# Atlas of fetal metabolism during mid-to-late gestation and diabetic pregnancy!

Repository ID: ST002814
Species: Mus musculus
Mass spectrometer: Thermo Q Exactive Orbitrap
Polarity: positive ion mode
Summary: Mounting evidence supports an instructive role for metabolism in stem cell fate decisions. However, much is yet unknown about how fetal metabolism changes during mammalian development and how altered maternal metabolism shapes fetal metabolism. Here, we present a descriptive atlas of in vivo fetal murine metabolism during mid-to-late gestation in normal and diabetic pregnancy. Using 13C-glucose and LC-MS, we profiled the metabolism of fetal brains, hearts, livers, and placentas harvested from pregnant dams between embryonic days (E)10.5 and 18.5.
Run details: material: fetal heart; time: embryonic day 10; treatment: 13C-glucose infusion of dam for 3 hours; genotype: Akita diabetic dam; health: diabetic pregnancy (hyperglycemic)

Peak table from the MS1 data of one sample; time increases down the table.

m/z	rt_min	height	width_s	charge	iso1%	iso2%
117.1390	25.86	4.2e3	68	-	-	-
241.1446	25.98	4.2e3	64	-	-	-
200.2374	26.10	9.2e3	75	-	-	-
212.0724	26.10	8.6e3	29	-	-	-
268.1542	26.10	4.1e3	194	-	-	-
158.1905	26.16	2.4e4	64	-	-	-
214.2167	26.16	1.1e4	50	-	-	-
213.1959	26.16	6.9e3	78	-	-	-
212.1363	26.22	1.2e4	135	-	-	-
212.1277	26.28	3.4e4	21	-	-	-
171.1047	26.28	5.1e3	28	-	-	-
171.1718	26.34	1.0e4	104	-	-	-
171.1206	26.34	7.5e3	29	-	-	-
174.1854	26.34	7.2e3	53	-	-	-
194.1542	26.34	7.2e3	57	-	-	-
452.3946	26.34	4.2e3	215	-	-	-
167.0818	26.34	4.1e3	63	-	-	-
186.2218	26.40	4.1e4	165	1	14	-
212.1317	26.40	2.1e4	25	-	-	-
212.0609	26.46	3.4e4	86	-	-	-
212.1745	26.46	2.6e4	25	-	-	-
171.1241	26.46	4.3e3	90	-	-	-
135.1170	26.52	4.6e3	53	-	-	-
171.1204	26.75	7.0e3	21	-	-	-
318.9388	26.75	4.1e3	70	-	-	-
468.3894	26.81	5.0e3	70	-	-	-
82.0533	27.10	4.2e3	70	-	-	-
231.1594	27.10	4.2e3	52	-	-	-
209.1537	27.16	4.1e3	52	-	-	-
212.1747	27.22	3.1e4	24	-	-	-
216.2324	27.22	1.0e4	52	-	-	-
224.2011	27.28	4.0e3	38	-	-	-
324.1441	27.34	4.0e3	28	-	-	-
268.1907	27.39	4.0e3	42	-	-	-
212.1786	27.62	4.2e4	42	-	-	-
212.0097	27.62	1.6e4	24	-	-	-
118.0732	27.62	4.8e3	31	-	-	-
171.1242	27.62	4.8e3	35	-	-	-
104.0598	27.62	4.5e3	35	-	-	-
131.1627	27.68	4.2e3	17	-	-	-
